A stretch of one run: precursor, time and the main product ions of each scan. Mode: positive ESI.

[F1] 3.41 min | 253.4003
30-100%:
190.9818; 209.0117
5-30%:
209.9705; 211.0059; 235.0317
0-5%:
232.9567

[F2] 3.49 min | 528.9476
30-100%:
274.9858
5-30%:
276.0023; 276.9993

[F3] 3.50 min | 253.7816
30-100%:
190.9587; 192.9616; 209.0197
5-30%:
137.0772; 209.9788; 211.0043; 234.8831; 235.0806
0-5%:
138.0688; 165.0305; 172.9570; 193.8515; 194.0054; 217.1620; 217.9681; 234.0792; 237.0418

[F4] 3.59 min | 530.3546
30-100%:
277.0509; 401.0936
5-30%:
275.0397; 402.0280
0-5%:
403.0287

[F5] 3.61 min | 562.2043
30-100%:
446.9823; 486.9761; 503.9756; 514.9906
5-30%:
441.9631; 442.9674; 444.9472; 447.9631; 448.9946; 456.9935; 466.9491; 468.9581; 471.0619; 485.0194; 485.9898; 487.9673; 497.0027; 500.0040; 500.9662; 504.9580; 512.9668; 515.9957; 526.9978; 528.9341; 529.9725; 544.0267; 544.9540; 546.9307

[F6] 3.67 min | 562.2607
30-100%:
446.9390; 486.9942; 503.9825; 515.0131; 544.0129
5-30%:
309.0088; 427.0210; 435.4836; 442.9884; 443.9617; 447.9218; 456.9704; 459.8985; 485.1502; 485.9142; 487.9263; 496.9400; 501.0151; 504.9753; 505.8854; 510.9106; 515.9946; 517.0139; 526.9929; 528.9222; 542.8815; 544.9984; 546.9004

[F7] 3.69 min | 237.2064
30-100%:
137.0835; 149.0266; 193.0161
5-30%:
109.0893; 111.0278; 119.0921; 119.9594; 123.0688; 126.9895; 139.0231; 145.0322; 147.0607; 150.9839; 163.1146; 165.0401; 175.0822; 177.0037; 181.0713; 191.0092; 199.1610; 207.0142; 217.1403; 219.0377
0-5%:
107.0218; 135.0604; 153.0327; 193.9530; 194.9806

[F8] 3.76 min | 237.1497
30-100%:
137.0542; 190.9799; 192.9787; 207.0316; 216.9904; 218.9860
5-30%:
111.0312; 123.1058; 127.0629; 138.9393; 141.0092; 147.0321; 148.9834; 153.0089; 163.0311; 165.0518; 176.1754; 178.2094; 178.9246; 180.9910; 188.9883; 192.0111; 194.0844; 209.0929; 218.0065; 224.9909
0-5%:
138.1467; 159.1154

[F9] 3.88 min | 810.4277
30-100%:
557.9919; 558.9310
5-30%:
322.9611; 483.0024; 485.0211; 512.9594; 528.8123; 528.9912; 530.0873; 530.9877; 542.9628; 556.9590; 580.1871; 582.8565; 585.2167; 610.7615; 643.9178; 644.1942; 644.8806; 683.6469
0-5%:
525.0475; 535.4595; 540.8972; 555.9796; 559.9959; 561.8998; 586.1473; 586.8392

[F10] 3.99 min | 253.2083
30-100%:
150.9889; 208.9890; 235.0019
5-30%:
155.0315; 164.9957; 173.0375; 181.0520; 191.0209; 207.0351; 209.9908; 216.9999; 233.0738
0-5%:
111.0226; 129.0198; 153.0421; 163.0638; 168.9430; 188.9854; 193.0383

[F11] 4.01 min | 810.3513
30-100%:
524.9576; 557.0476; 557.9228; 558.8347; 559.0277; 559.9058; 746.9916; 765.9669; 772.9776; 773.9451; 789.8752; 790.9657
5-30%:
493.9865; 553.0299; 634.8974; 730.0682; 745.0554; 748.0552; 763.8673; 765.0137; 765.6337; 766.7020; 769.9868; 772.0810; 776.8414; 788.9915; 791.9665; 792.9441

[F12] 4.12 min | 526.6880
30-100%:
273.0068; 275.0011
5-30%:
254.9868; 274.0058; 276.0140
0-5%:
506.9476

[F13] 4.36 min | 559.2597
30-100%:
272.9877; 291.0355; 540.0538; 541.0614
5-30%:
259.0608; 274.0689; 288.9980; 292.0895; 307.0187; 308.0424; 309.0753; 323.0501; 401.0463; 445.1096; 484.1266; 497.0010; 498.9390; 499.9752; 500.9287; 512.0060; 513.0234; 514.0286; 515.9287; 523.0226; 524.1023; 529.9575; 542.1082; 543.0498

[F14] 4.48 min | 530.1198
30-100%:
414.9598; 471.9987; 493.9807; 512.0298; 513.0244
5-30%:
278.9119; 291.0538; 293.0977; 307.9125; 308.9581; 415.9892; 439.0656; 453.9353; 455.0076; 456.0085; 472.9773; 474.0503; 478.9992; 494.9671; 510.9996; 513.9919
0-5%:
221.0895; 293.9194; 386.0371; 401.3360; 465.9377; 470.9840; 485.0862

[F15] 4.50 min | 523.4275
30-100%:
209.0384; 219.0456; 221.0468; 225.9350; 505.0650; 506.0249; 507.0048
5-30%:
193.0167; 210.0172; 210.9991; 211.9944; 220.0790; 226.9764; 237.0168; 257.0522; 259.0397; 271.0011; 272.9840; 310.9429; 312.0499; 418.9974; 463.1219; 464.9716; 479.0622; 480.0709; 486.9857; 488.1147; 504.0782

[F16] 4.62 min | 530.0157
30-100%:
237.0764; 259.0171; 418.9102; 483.9571; 485.0130; 486.9974; 496.9923; 499.0560; 499.9908; 501.0286; 501.9139; 510.0546; 511.0543; 512.0503; 513.0664
5-30%:
263.9352; 293.0915; 374.0090; 375.0853; 410.9812; 417.8896; 420.9780; 457.1696; 466.9701; 469.0681; 471.0691; 495.0574; 498.0898

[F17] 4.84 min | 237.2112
30-100%:
219.0287
5-30%:
191.0825; 192.9894

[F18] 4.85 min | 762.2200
30-100%:
496.9885; 525.9943
5-30%:
498.0111; 523.9945; 526.9744; 573.2371; 607.1346; 607.4447
0-5%:
495.0234; 524.9982; 573.7632; 607.6864; 607.9211

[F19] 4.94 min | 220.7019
30-100%:
111.1236
5-30%:
135.1511; 137.0220; 164.9597; 175.0190; 177.1466; 191.0461; 193.0679
0-5%:
161.0834

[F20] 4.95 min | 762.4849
30-100%:
497.0153; 525.9911
5-30%:
498.0388; 498.9664; 526.9961; 527.9650; 573.7753; 607.2125
0-5%:
471.0374; 510.9510; 540.9584; 548.3097; 573.2375; 574.4657; 606.6743; 607.4025

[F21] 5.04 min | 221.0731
30-100%:
111.0459; 137.0941; 165.0209; 193.0471
5-30%:
109.0345; 111.1067; 112.0217; 123.1158; 135.0843; 153.1458; 178.8961; 191.0308; 191.9896; 201.0840; 202.9652
0-5%:
176.8646

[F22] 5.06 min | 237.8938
30-100%:
219.0348; 221.0159
5-30%:
191.0388; 193.0443; 195.0103
0-5%:
152.9952

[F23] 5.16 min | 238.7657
30-100%:
219.0190; 221.0519
5-30%:
191.0327; 192.9876; 195.0404; 220.0300

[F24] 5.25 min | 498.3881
30-100%:
259.0380; 260.9972
5-30%:
260.0317; 261.9998

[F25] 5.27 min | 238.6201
30-100%:
219.0143
5-30%:
193.0215; 195.0295; 220.0527; 221.0604
0-5%:
190.9900

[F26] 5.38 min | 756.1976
30-100%:
521.9686; 522.9561
5-30%:
520.0183; 602.6925; 603.0988
0-5%:
602.1993; 603.6716

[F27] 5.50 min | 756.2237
30-100%:
521.9680; 522.9619
5-30%:
519.0202; 520.0190; 520.9017; 523.9808; 602.5177; 602.8436; 605.0370
0-5%:
517.0344; 534.9818

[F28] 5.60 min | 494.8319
30-100%:
256.9935; 259.0314
5-30%:
258.0193; 260.0044

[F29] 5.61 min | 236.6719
30-100%:
153.0547; 219.0410
5-30%:
126.0323; 191.1083; 193.0064; 206.9946
0-5%:
121.9587

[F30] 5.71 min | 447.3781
30-100%:
211.0828; 237.0369
5-30%:
151.0786; 212.0737; 219.0617; 238.0588; 361.0634; 385.1465; 403.0646; 429.0769
0-5%:
191.0209; 220.0545; 239.0072

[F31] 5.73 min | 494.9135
30-100%:
256.9948; 259.0051
5-30%:
258.0027; 260.0156

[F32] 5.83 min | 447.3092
30-100%:
211.0891; 237.0096; 429.0667
5-30%:
151.0947; 212.1037; 219.0603; 220.0315; 238.0448; 385.0781; 430.1047
0-5%:
193.0506; 209.0654; 299.0823; 361.1048; 403.1166; 411.0972

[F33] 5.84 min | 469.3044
30-100%:
259.0213; 411.0810; 425.0846
5-30%:
214.9977; 232.0158; 259.9977; 343.0432; 367.0423; 412.0899; 426.0703; 429.0347; 451.0793
0-5%:
233.1160; 301.0267; 349.0420; 452.0563

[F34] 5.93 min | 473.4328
30-100%:
219.0159; 237.0134; 389.0849; 439.1141; 455.0949
5-30%:
193.0854; 221.0716; 238.0508; 247.0337; 261.0197; 263.0271; 285.0776; 287.0695; 303.0856; 305.0850; 321.1404; 329.0886; 331.1237; 371.0554; 390.0804; 391.0634; 395.1429; 429.0452; 437.0971; 438.0482; 456.0886; 457.0648
0-5%:
286.1206

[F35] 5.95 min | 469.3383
30-100%:
259.0145; 345.0478; 411.0627; 425.0638
5-30%:
214.9592; 232.0012; 235.0927; 237.0175; 258.0485; 260.0585; 261.0463; 315.1912; 349.0958; 351.0791; 365.1398; 382.2919; 387.0812; 407.1309; 412.0764; 413.0620; 426.0944; 427.0632; 429.1108; 450.1463; 451.1598; 452.0659; 453.0625; 453.2099

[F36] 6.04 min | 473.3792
30-100%:
219.0272; 237.0544
5-30%:
191.0117; 193.0665; 219.9723; 238.0107; 305.0829; 321.1061; 389.0279; 437.0212; 455.0509
0-5%:
220.9814; 260.9995; 322.1060; 347.0708; 390.1512; 399.0768; 456.1578; 457.1079

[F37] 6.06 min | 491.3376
30-100%:
237.0390; 255.0263; 473.0711
5-30%:
195.0502; 221.1004; 238.0472; 256.0159; 257.0331; 407.0429; 474.0840
0-5%:
165.0511; 179.0522; 445.0735

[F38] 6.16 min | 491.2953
30-100%:
237.0551; 255.0559
5-30%:
179.0174; 195.1307; 238.0506; 256.0106; 257.0652; 407.0275; 472.0480; 473.0450; 474.0622
0-5%:
221.0483; 445.1299; 455.2008; 475.1068

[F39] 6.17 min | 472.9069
30-100%:
237.0260; 259.0352; 413.0599; 425.0930; 427.1009
5-30%:
219.0287; 234.9931; 238.0043; 259.9990; 414.0798; 426.0818; 428.0651; 453.0806; 455.0523
0-5%:
301.0675; 345.0466; 351.0532; 359.0073; 369.1247; 454.0943

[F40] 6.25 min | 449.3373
30-100%:
237.0461; 431.0954
5-30%:
151.0916; 213.1493; 219.0705; 221.0907; 238.0350; 361.0824; 432.0857
0-5%:
193.0396; 343.1104; 387.0795; 405.1162

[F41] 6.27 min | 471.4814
30-100%:
235.0121; 259.0267; 413.0755; 427.0777
5-30%:
219.0593; 236.0180; 237.0278; 351.0812; 414.0841; 425.0907; 428.0850; 429.1367; 431.0797; 453.0804
0-5%:
193.0432; 231.9623; 233.0048; 260.0063; 301.1295; 369.0683; 383.0313; 455.0494

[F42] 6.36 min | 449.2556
30-100%:
237.0298; 431.0790
5-30%:
151.1032; 191.0774; 213.0824; 219.0158; 221.0754; 238.0648; 239.0715; 361.0636; 405.1615; 432.1553
0-5%:
193.0016; 387.0590

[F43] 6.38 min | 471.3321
30-100%:
219.0498; 235.0542; 237.0593; 259.0168; 413.0722; 427.1121; 453.1014; 455.0580
5-30%:
193.1577; 232.9785; 236.0318; 246.9922; 261.1077; 301.0702; 345.0785; 369.0989; 383.1089; 409.1518; 413.9840; 424.1148; 425.1116; 426.1373; 428.0952; 431.0503; 436.9401; 439.1417; 452.0669; 454.0731

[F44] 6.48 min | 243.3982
30-100%:
215.0904; 225.0869
5-30%:
197.1277; 201.1307
0-5%:
199.0705

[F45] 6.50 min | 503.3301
30-100%:
235.0260; 425.1004
5-30%:
236.0468; 237.0266; 426.0943; 427.0723; 453.0587; 454.0475; 471.0684; 472.1030; 485.0356
0-5%:
249.0520

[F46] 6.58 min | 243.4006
30-100%:
215.1164
5-30%:
197.1217; 201.1137; 225.0939
0-5%:
199.0887

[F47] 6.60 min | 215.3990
30-100%:
197.0986
5-30%:
113.1319; 157.1196; 169.1355; 172.9938; 182.0763
0-5%:
195.0378; 198.0523

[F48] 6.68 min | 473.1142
30-100%:
237.0179; 455.0872
5-30%:
219.0566; 238.0355; 456.0866
0-5%:
153.0220; 191.0171; 437.1104

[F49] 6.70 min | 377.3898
30-100%:
331.1793; 359.1666
5-30%:
283.1692; 299.1773; 313.2313; 317.1632; 319.1498; 332.1796; 333.1763; 341.1792; 342.1148; 349.2361; 360.1521
0-5%:
223.1598; 241.1465; 265.1686; 287.1335; 301.0872; 318.1304; 320.1388; 335.1575

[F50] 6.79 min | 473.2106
30-100%:
237.0501; 455.1089
5-30%:
219.0164; 261.1058; 429.1134; 437.1277; 456.1081; 457.0551
0-5%:
221.0715; 238.0318; 425.1059; 453.1316

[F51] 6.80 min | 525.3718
30-100%:
258.9873; 289.0244; 506.9971
5-30%:
223.0711; 237.0578; 261.0440; 287.0117; 288.0408; 290.0854; 421.0091; 483.9510; 490.0789; 493.9982; 495.0457; 506.1428; 508.0922; 508.9843
0-5%:
257.0038; 259.9891; 291.0612; 332.9822; 427.0623; 441.1148; 455.0930; 463.2307; 481.0913; 483.0764; 493.0970

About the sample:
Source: Fungi
MS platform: amaZon X
Preparation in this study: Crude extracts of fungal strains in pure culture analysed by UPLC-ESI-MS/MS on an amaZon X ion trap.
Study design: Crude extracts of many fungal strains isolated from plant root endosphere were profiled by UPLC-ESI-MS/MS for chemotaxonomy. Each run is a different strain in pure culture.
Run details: material: crude extract of pure fungal culture; method: UPLC-ESI-MS/MS, amaZon X; setting: root endosphere isolate
Study: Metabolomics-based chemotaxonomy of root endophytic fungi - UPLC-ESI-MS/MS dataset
